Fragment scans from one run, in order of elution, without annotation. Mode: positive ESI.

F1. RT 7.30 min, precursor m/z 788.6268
173.1510 100
177.1148 35
221.1454 69
231.1957 48
232.0806 49
233.1766 38
265.1645 41
287.1765 43
291.2138 43
333.2093 37
369.2960 58
403.2754 38
425.4102 42
429.9700 38
441.4277 35
444.3062 36
449.2400 44
463.3479 47
495.9027 35
771.5759 40
772.5851 40
773.5859 41

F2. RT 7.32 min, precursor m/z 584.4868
102.0671 34
117.0912 8
124.0807 34
133.0857 100
146.0945 33
155.0983 40
168.1064 32
175.0950 9
177.1125 75
190.1185 9
199.1243 26
210.1157 8
212.1316 7
221.1373 33
232.1268 6
243.1492 13
265.1643 15
283.1748 6
285.2807 7
309.1942 6
567.4442 21
568.4492 8

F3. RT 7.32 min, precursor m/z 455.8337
117.0922 27
155.1027 25
157.1233 100
168.1035 25
177.1182 23
190.1135 22
193.1498 21
203.1024 21
206.1383 23
217.1412 20
231.1682 20
235.1630 22
243.0175 24
249.1051 20
264.1758 37
290.9739 21
436.3724 33
444.8328 36
447.3123 82
447.8132 77
448.3129 31
453.8547 24

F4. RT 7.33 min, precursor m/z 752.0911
102.0684 36
115.1116 58
117.0897 59
124.0788 24
173.1522 100
175.1318 38
231.1906 33
233.1753 24
291.2215 30
382.4046 44
386.3986 39
400.4144 88
401.4146 53
402.4136 24
445.3085 33
593.6860 24
664.3132 30
688.7554 27
726.4131 26
743.0439 28
743.5634 39
744.7787 24

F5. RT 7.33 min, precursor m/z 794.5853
102.0682 61
113.0565 15
117.0903 18
124.0803 40
131.0719 15
133.0854 100
146.0934 24
155.0987 14
177.1109 55
190.1209 12
199.1230 20
221.1378 12
243.1526 22
309.1906 28
353.2137 13
385.3646 22
499.3622 12
751.2275 12
790.4822 13
792.7148 17
792.9094 25

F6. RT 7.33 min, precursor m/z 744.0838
115.1091 34
117.0913 63
133.0833 36
173.1519 97
174.1573 34
231.1929 95
233.1746 46
272.1947 37
289.2355 53
298.7409 35
299.2354 29
327.7609 41
356.7844 25
357.2878 28
379.2747 26
384.1879 51
400.4140 100
401.4146 41
414.8156 29
463.3561 28
683.2369 32
698.9161 34

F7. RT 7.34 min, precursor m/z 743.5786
102.0657 19
115.1119 34
133.0850 59
173.1527 100
175.1313 16
184.0726 19
217.1792 17
231.1946 40
232.1996 18
233.1738 18
269.7205 29
289.2380 28
298.7400 23
327.7582 28
357.2924 19
382.4021 45
383.4081 18
400.4123 68
401.4179 28
443.8443 25
501.8778 16
740.7899 22

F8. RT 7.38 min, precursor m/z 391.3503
89.0594 6
107.0686 10
111.1198 6
125.1309 11
127.1450 7
133.0855 44
149.0255 5
151.0960 16
171.0992 7
173.1493 6
177.1112 27
195.1220 100
195.1512 9
197.2246 7
211.2405 6
251.0522 9
252.0571 6
285.2774 9
295.2625 9
296.2667 8
303.2901 6
389.3992 6

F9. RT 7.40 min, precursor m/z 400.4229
101.0599 11
115.1101 14
171.1357 63
172.1331 12
173.1584 27
176.1392 14
185.1354 12
194.9576 12
214.1574 16
295.1944 13
299.2458 12
310.3244 13
338.3790 27
352.3919 42
353.3935 13
364.3956 24
365.3939 16
372.2477 19
382.4008 100
394.8056 22
397.7817 12
398.2001 16

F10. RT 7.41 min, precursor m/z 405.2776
115.1109 25
171.1378 100
173.1502 47
174.0913 18
191.0598 33
203.1098 39
214.1554 27
229.0780 14
231.0974 18
231.1942 23
243.1769 16
251.0416 15
272.1921 25
289.1307 23
301.2161 13
307.1368 17
385.3478 14
386.2888 17
391.3415 30
394.8074 14
397.2760 29
398.2803 12

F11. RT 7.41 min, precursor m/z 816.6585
100.0451 30
133.0838 53
159.0595 28
173.1484 39
177.1123 37
199.1241 30
257.8248 30
269.1386 30
289.2307 33
291.1366 29
329.1714 33
352.9341 33
358.8941 35
376.9921 29
382.4081 46
394.9622 29
400.4121 100
436.3130 46
437.1024 30
559.0421 30
742.8697 30
746.2114 29

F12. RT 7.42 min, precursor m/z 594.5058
102.0670 23
111.0724 10
117.0905 13
124.0804 30
131.0681 7
133.0864 100
145.1218 45
146.0938 38
155.0982 26
159.0991 11
168.1065 14
175.0931 17
177.1114 61
178.1148 7
190.1220 18
199.1248 36
212.1319 8
221.1383 41
233.1735 7
243.1513 8
265.1630 21
309.1917 7

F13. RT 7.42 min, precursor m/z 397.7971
115.1128 27
117.0903 40
120.0919 26
142.9434 26
173.1529 100
175.1314 34
185.1356 59
193.0938 24
203.1622 25
214.1548 44
215.1325 22
215.1514 25
231.1919 74
233.1913 22
243.1729 22
275.2692 27
311.2180 26
349.2473 24
370.2708 28
382.4019 68
389.2421 25
391.2648 32

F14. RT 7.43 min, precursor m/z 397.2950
115.1125 81
117.0921 32
118.1045 21
137.1023 21
173.1523 100
175.1307 54
176.1339 29
185.1331 51
214.1533 54
231.1976 50
232.1974 36
233.1779 53
234.1716 26
249.2086 28
289.2342 30
291.2155 31
369.2643 29
382.4005 72
387.2660 21
388.2622 24
394.7960 24
395.3715 27

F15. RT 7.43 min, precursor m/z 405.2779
115.1105 30
149.0229 26
154.0706 24
173.1510 34
174.0923 34
185.1317 22
191.0521 24
203.1092 93
231.0857 37
232.1306 23
243.1812 37
247.0835 33
249.0987 100
261.1556 29
269.7261 30
283.2628 22
289.1314 47
289.2369 39
306.1776 25
347.1702 55
363.7541 22
397.7865 37

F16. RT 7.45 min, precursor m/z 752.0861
101.0958 21
115.1100 30
117.0906 56
124.0797 21
133.0845 74
159.1378 22
173.1523 100
175.1300 36
177.1081 25
221.1339 31
231.1955 35
298.7380 22
710.9670 24
716.2514 32
743.0581 33
743.5649 42
746.6490 20
748.0986 22
750.0959 40
750.2817 53
750.4948 33

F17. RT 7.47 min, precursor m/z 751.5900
102.0696 15
115.1103 34
117.0896 27
124.0795 12
133.0858 39
173.1539 100
174.1550 23
175.1319 14
188.1028 12
231.1943 26
233.1733 22
291.2165 16
298.7334 14
369.2632 15
721.2030 12
743.0581 25
743.5629 29
748.8895 16
749.0607 13
749.2640 13
749.5342 11
749.6580 18

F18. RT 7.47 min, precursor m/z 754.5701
102.0656 3
115.0734 3
115.1111 7
117.0921 10
133.0862 3
157.1247 4
173.1525 17
174.1593 5
175.1336 4
231.1941 5
233.1714 4
269.7244 3
743.0548 5
743.5593 4
745.5366 3
746.5210 3
751.5734 100
751.6862 4
751.8775 4
752.0740 100
752.2892 4
752.5742 44

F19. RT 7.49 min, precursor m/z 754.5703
115.1118 7
117.0905 5
133.0841 3
173.1530 14
174.1568 3
175.1303 4
231.1954 4
233.1771 4
289.2361 3
298.7430 3
405.3191 3
681.8466 2
682.0356 3
743.0576 6
743.5651 6
745.5451 3
751.4879 4
751.5748 100
751.9404 3
752.0753 97
752.2477 3
752.5748 59

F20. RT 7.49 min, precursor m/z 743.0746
115.1105 41
117.0916 23
133.0876 15
173.1528 100
174.1562 24
175.1327 15
177.1123 12
214.1527 15
231.1951 41
232.1992 18
233.1732 35
250.1993 11
269.7197 20
270.2211 22
272.1957 25
289.2383 19
291.2140 18
298.7401 24
327.7574 19
347.2769 16
734.5526 12
735.0483 11

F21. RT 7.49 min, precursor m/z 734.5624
115.1121 28
117.0904 21
124.0800 13
133.0834 15
173.1531 100
174.1568 14
176.1366 11
231.1959 36
233.1723 34
261.2009 11
289.2360 19
290.2348 11
291.2178 16
349.2561 9
405.3221 11
406.3088 12
407.3004 16
581.4302 10
731.5903 16
732.3624 9
732.4790 9
732.7054 19

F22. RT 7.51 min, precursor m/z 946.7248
144.0271 35
157.1214 74
173.1555 68
175.1329 38
199.1270 68
215.1634 100
231.0503 46
233.1615 53
233.1818 39
269.7220 75
289.2315 36
292.2267 36
331.2489 36
412.4163 47
515.8455 36
598.4478 41
603.3115 42
732.4108 41
785.3536 41
824.9419 39
844.4134 35
944.6945 45

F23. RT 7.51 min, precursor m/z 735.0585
115.0763 12
115.1110 32
117.0904 27
133.0859 24
173.1527 100
175.1333 18
177.1083 13
231.1945 44
233.1745 29
234.1826 14
249.2029 15
261.2079 15
289.2362 23
290.2381 19
291.2174 39
347.2747 12
349.2597 26
405.3136 12
407.2979 14
581.4172 14
664.2210 15
732.6906 15

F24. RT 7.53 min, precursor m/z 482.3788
99.0789 15
115.0748 15
141.1189 11
157.1224 35
175.1312 16
177.1154 11
206.1388 31
215.1610 31
233.1775 18
235.1600 35
262.2081 21
318.9393 11
348.7632 11
430.0481 11
447.3346 12
473.8559 61
474.3583 39
474.8617 17
475.3566 11
476.3306 100
476.8307 20
477.3298 19

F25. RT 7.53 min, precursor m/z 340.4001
105.0315 47
106.0424 40
163.0756 100
178.0997 35
202.0581 32
254.1127 34
283.2927 32
338.1002 24

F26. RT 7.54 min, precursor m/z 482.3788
117.0910 11
157.1230 44
175.1321 11
206.1393 18
215.1635 34
216.1650 15
233.1727 14
235.1610 21
264.1793 25
273.1662 10
273.2001 20
293.2010 15
322.2244 15
447.2917 10
447.3276 10
473.8541 100
474.3524 60
474.8580 25
475.3660 12
476.3340 76
476.8292 33
480.3846 10

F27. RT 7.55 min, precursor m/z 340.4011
105.0369 56
125.1397 30
163.0753 100
176.0336 41
265.1418 29
307.6717 36
311.2040 29
320.7029 39
338.1064 42

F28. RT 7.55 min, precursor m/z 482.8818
157.1228 63
175.1296 13
177.1177 14
206.1401 31
215.1640 13
233.1781 24
235.1612 12
262.2060 13
264.1775 18
273.2010 15
290.7292 17
293.2036 13
322.2263 18
331.2418 15
371.2374 15
465.3383 12
473.8548 100
474.3548 86
474.8562 26
476.3348 73
476.8351 56
481.3478 13

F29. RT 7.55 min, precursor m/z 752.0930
115.1107 69
117.0913 58
133.0860 13
173.1526 100
174.1564 19
175.1310 10
176.1373 15
177.1111 16
199.1272 11
231.1949 36
233.1750 29
301.2160 11
311.2162 10
365.1379 10
562.4081 13
602.4444 13
743.0568 27
743.5612 14
749.5025 14
750.2881 11
750.5419 10

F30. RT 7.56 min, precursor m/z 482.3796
157.1212 69
158.1241 11
175.1327 13
206.1402 15
215.1639 42
233.1728 24
235.1601 27
261.7048 17
264.1833 25
273.2045 21
290.7247 12
291.2222 15
293.1989 11
293.7019 13
331.2467 12
349.2584 15
473.8542 100
474.3549 49
474.8593 17
475.3627 15
476.3340 60
476.8369 48

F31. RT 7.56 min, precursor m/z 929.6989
115.0747 10
117.0900 9
118.0937 12
156.9553 7
157.1220 100
158.1243 13
159.1343 7
175.1344 17
215.1646 66
216.1691 11
233.1755 20
234.1745 9
243.1539 7
273.2063 60
274.2058 9
291.2155 19
331.2488 7
349.2573 9
389.2910 10
425.3026 12
448.3375 10
457.2278 10

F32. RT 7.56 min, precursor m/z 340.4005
105.0396 37
107.9653 46
163.0743 87
211.2029 37
220.8630 37
283.1658 46
312.8372 42
324.3225 29
338.1131 100

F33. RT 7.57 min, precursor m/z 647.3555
117.0923 32
133.0853 100
144.0756 36
146.0952 32
166.0860 50
168.1086 26
177.1116 51
188.1033 29
199.1252 52
210.1143 28
221.1374 36
233.0704 22
253.2959 21
265.1640 44
309.1882 31
337.2067 27
351.8743 26
358.2732 23
376.8881 21
406.2903 36
567.4556 23
645.3976 24

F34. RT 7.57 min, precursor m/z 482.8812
117.0923 9
157.1224 75
158.1258 11
193.1427 8
206.1390 28
215.1635 13
233.1742 9
235.1594 26
264.1803 12
273.2070 17
293.2005 16
293.7026 8
295.1875 9
319.7416 9
320.2453 9
473.8535 100
474.3550 62
474.8592 24
475.3518 9
476.3326 88
476.8346 36
477.3337 18

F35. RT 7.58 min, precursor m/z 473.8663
99.0811 14
115.0769 20
117.0906 16
157.1219 100
158.1245 18
175.1327 33
193.1377 13
204.1586 17
206.1374 23
215.1637 54
216.1672 16
233.1778 32
235.1600 14
262.2072 23
264.1806 22
273.2036 17
290.7242 14
291.2168 16
331.2453 20
349.2616 19
389.2905 21
471.3624 87

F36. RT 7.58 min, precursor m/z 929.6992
95.0481 9
107.0497 14
117.0903 19
135.0809 24
157.1224 100
158.1267 15
159.1380 22
175.1335 11
191.1070 43
213.1460 10
215.1644 98
216.1674 16
233.1765 25
273.2050 33
291.2216 13
331.2468 29
389.2891 12
447.3328 9
759.3877 10
772.9831 10
926.4815 42
927.4912 52

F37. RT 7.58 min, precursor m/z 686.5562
177.1111 45
199.1297 18
221.1340 27
254.1413 18
274.1817 18
295.6931 21
299.2881 21
307.8601 19
325.0004 22
341.2007 23
343.3174 23
377.2083 30
384.9783 23
395.9665 19
405.3461 28
571.4157 46
587.4146 18
589.4299 100
590.4320 41
591.4352 36
669.5153 57
670.5148 37

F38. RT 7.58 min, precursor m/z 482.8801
117.0876 14
157.1225 59
177.1153 15
206.1368 42
215.1631 28
233.1758 30
235.1593 26
264.1844 20
273.1665 12
290.7249 16
291.2238 15
293.1982 13
319.7431 14
331.2444 11
353.2236 12
473.8560 100
474.3602 46
474.8580 29
475.3655 17
476.3313 84
476.8341 56
477.3315 20

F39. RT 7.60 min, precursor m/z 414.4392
108.0879 7
115.0747 9
115.1102 5
117.0914 42
118.0941 10
123.1152 5
173.1205 5
173.1576 9
175.1321 38
176.1377 6
177.0930 4
233.1729 11
291.2178 4
352.3991 8
378.4051 8
379.4166 4
394.4038 6
396.4190 100
397.4200 42
398.4302 8
411.3663 6
412.3661 5

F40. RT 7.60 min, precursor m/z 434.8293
115.1106 21
117.0874 26
173.1518 33
174.0897 14
175.1301 37
203.1137 23
214.1552 37
231.1973 22
232.1353 21
235.1937 16
243.1746 31
249.1022 19
272.1970 23
289.1310 18
291.1774 14
347.1699 19
405.3235 21
423.8255 21
424.3271 21
426.3054 100
426.8036 39
427.3098 26

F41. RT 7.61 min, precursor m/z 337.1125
151.1004 64
153.1257 61
255.2202 67
257.2440 100
258.2529 58
289.3280 78
312.2396 64
321.3154 47
322.2679 53
331.2133 53
335.1923 69

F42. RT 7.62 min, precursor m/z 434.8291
115.1105 27
173.1532 37
203.1124 15
214.1543 40
231.0936 21
231.1947 22
232.1358 19
243.1791 23
255.1693 17
272.1968 23
272.6981 21
289.1302 15
289.2372 14
360.2550 21
395.2176 17
405.2168 17
423.8293 31
424.3288 25
424.8419 17
426.3058 100
426.8056 32
427.3067 20

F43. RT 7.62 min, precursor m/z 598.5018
115.0798 12
117.0905 32
133.0860 30
173.1555 16
175.1320 30
177.1113 34
195.1547 13
221.1362 21
233.1750 16
239.1464 12
255.2677 13
291.2141 21
299.2940 16
309.1959 15
343.3185 16
371.2299 23
377.8008 14
407.3006 14
425.3073 14
537.4363 14
581.4612 100
582.4618 33

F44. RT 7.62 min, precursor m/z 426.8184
115.1122 45
117.0901 54
173.1539 100
174.1561 18
175.1319 17
185.1332 36
214.1545 74
231.1949 45
233.1727 57
243.1751 19
269.7177 16
272.1943 36
272.7027 14
289.2342 35
290.2432 23
291.2142 32
301.2168 16
347.2766 15
349.2558 16
369.2557 17
424.3267 17
424.8291 26

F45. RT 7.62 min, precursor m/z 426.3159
115.1107 42
117.0908 49
173.1528 100
175.1331 25
185.1321 16
203.1627 10
214.1543 55
231.1945 46
233.1736 26
234.1793 9
243.1741 44
289.2341 12
290.2415 9
291.2172 21
309.2282 9
311.2185 10
349.2519 10
349.2622 10
359.2708 8
405.3186 9
407.3076 12
424.3349 18

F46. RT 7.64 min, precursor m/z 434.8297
115.1108 45
173.1518 100
175.1306 20
185.1335 28
214.1537 41
233.1760 26
243.1741 28
249.0979 22
269.7180 28
272.1930 20
289.1307 17
289.2414 30
329.1659 23
329.2291 21
339.2881 19
347.1749 31
419.2422 25
423.8297 33
424.3274 53
426.3065 89
426.8088 73
427.3083 36

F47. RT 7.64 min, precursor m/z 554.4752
117.0897 6
123.1152 5
124.0811 5
133.0862 18
142.0866 4
174.1395 5
177.1109 15
210.1207 5
221.1400 9
231.1983 4
299.2902 8
327.2040 16
328.1990 9
337.1694 4
343.3236 11
344.3168 5
361.3540 5
408.3015 4
494.4118 5
537.4346 100
538.4407 27
539.4482 12

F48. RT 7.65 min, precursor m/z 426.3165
115.1111 34
117.0912 26
118.0980 7
173.1529 100
174.1561 15
175.1325 17
185.1334 29
214.1543 68
231.1953 25
233.1742 23
241.1985 10
243.1758 26
272.1965 14
289.2370 16
301.7151 11
347.2799 11
369.2621 10
371.2375 13
405.3201 8
415.8222 7
423.8264 8
424.3302 9

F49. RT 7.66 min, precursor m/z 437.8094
173.1517 72
214.1549 41
215.1593 26
231.1941 36
233.1402 27
243.1744 49
255.1535 43
272.2006 42
272.7007 40
339.2856 83
347.1725 28
419.2476 76
421.2420 41
426.3047 100
426.8054 81
427.3083 70
429.2769 27
434.2872 30
434.7883 86
435.2896 46
435.7831 46
435.8236 39

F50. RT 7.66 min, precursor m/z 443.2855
151.0988 59
151.1199 33
173.0133 33
173.1544 40
189.0053 49
191.0167 45
209.0296 35
210.0380 29
210.1093 29
247.0503 63
249.0620 65
251.0515 48
252.0539 30
261.0760 29
307.1058 34
325.6981 30
349.1311 44
362.3942 35
363.1268 41
420.1736 50
441.2231 100
441.7779 60

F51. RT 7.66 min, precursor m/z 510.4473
97.1001 4
117.0912 4
125.1319 4
131.0004 4
133.0857 9
151.0344 5
154.0917 5
177.1139 13
195.1243 9
211.2410 6
215.1711 5
221.1357 6
283.1750 35
299.2937 10
300.2923 7
343.3160 11
405.3593 7
434.7821 4
467.8075 5
493.4117 100
494.4133 37
495.4180 6

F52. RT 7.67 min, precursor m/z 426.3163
115.1121 44
116.1138 7
117.0909 32
173.1531 100
174.1567 18
175.1315 23
185.1330 48
214.1550 29
231.1958 40
232.1972 9
233.1751 24
234.1772 6
243.1749 21
249.2044 7
272.1973 17
289.2369 20
291.2183 13
347.2754 11
349.2598 8
415.8194 6
423.8282 6
424.3337 10

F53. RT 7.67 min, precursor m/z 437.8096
115.1111 51
117.0905 25
173.1525 100
185.1349 22
214.1553 68
231.1928 25
272.2023 30
311.2145 22
339.2834 47
340.2855 30
348.1749 22
361.3275 30
371.2386 23
419.2444 32
420.2469 19
426.3039 51
426.8044 87
427.3087 36
427.8171 27
434.2953 27
434.7966 91
435.2968 59

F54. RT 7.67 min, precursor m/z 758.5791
115.1131 12
117.0917 12
118.0988 5
133.0862 6
173.1522 29
174.1564 6
214.1561 19
231.1954 22
272.1981 10
272.6946 7
301.7194 9
369.2602 6
414.4305 10
678.4359 6
746.0525 7
754.5507 48
755.0507 35
755.5511 20
756.0566 18
756.5255 100
756.8255 6
757.0290 85

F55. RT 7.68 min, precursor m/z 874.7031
133.0854 66
173.1586 70
177.1096 34
221.1339 39
231.1955 38
265.1547 36
289.2402 84
309.1836 56
321.1873 39
333.1801 38
337.2679 36
383.3137 100
389.1087 36
432.2237 36
480.1488 38
585.3936 36
737.9683 43
769.3282 41
870.5696 98
871.2817 38
871.5822 61
872.9025 64

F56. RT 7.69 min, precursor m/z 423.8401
115.1120 8
117.0905 8
133.0861 3
173.1531 25
174.1512 6
175.1323 6
185.1352 4
193.1420 3
195.1242 7
214.1557 13
231.1970 10
233.1734 8
243.1746 8
269.7184 6
272.1978 3
272.6950 4
289.2382 5
291.2160 4
347.2805 5
405.3574 100
406.3611 26
415.3174 3

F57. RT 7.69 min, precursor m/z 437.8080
115.1108 50
117.0869 26
173.1536 79
174.1563 26
185.1362 27
186.1186 19
214.1530 53
243.1805 52
272.1991 31
290.1333 22
330.2374 31
339.2884 54
419.2388 41
420.2391 20
426.3078 28
426.8070 100
427.3065 23
427.8113 29
434.7962 46
435.2917 44
435.8236 27
436.2884 23

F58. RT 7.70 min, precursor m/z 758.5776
115.1108 9
173.1532 19
174.1586 4
185.1338 11
214.1529 17
231.1971 10
232.1973 5
243.1747 9
272.1978 12
272.6967 5
347.2806 6
415.4292 5
429.2788 8
488.3230 4
746.5270 5
754.5534 55
755.0509 43
755.5529 30
756.0545 13
756.3473 5
756.5298 97
757.0283 100

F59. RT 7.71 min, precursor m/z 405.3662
107.0706 12
113.1387 7
132.0903 7
133.0862 67
134.0894 10
141.1643 12
142.1648 6
151.0947 14
155.1806 7
169.1955 7
177.1115 39
195.1220 100
196.1261 23
211.2418 19
223.1468 6
255.2660 10
288.0780 6
299.2902 9
317.2976 7
349.2610 6
361.3299 8
383.2327 7

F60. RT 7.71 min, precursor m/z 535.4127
91.0498 12
117.0887 14
118.0937 12
124.0799 13
133.0887 20
155.0927 14
156.0698 14
173.1492 16
177.1115 17
181.0009 15
353.2787 13
357.3380 13
377.2164 13
415.7633 15
428.7546 13
471.1838 13
473.1849 17
485.3513 13
526.8831 100
527.3881 86
527.8859 26
529.9291 15

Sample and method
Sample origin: Homo sapiens
Acquired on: maXis
Preparation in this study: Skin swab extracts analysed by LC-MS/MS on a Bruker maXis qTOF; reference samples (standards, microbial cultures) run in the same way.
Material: skin swab
Study: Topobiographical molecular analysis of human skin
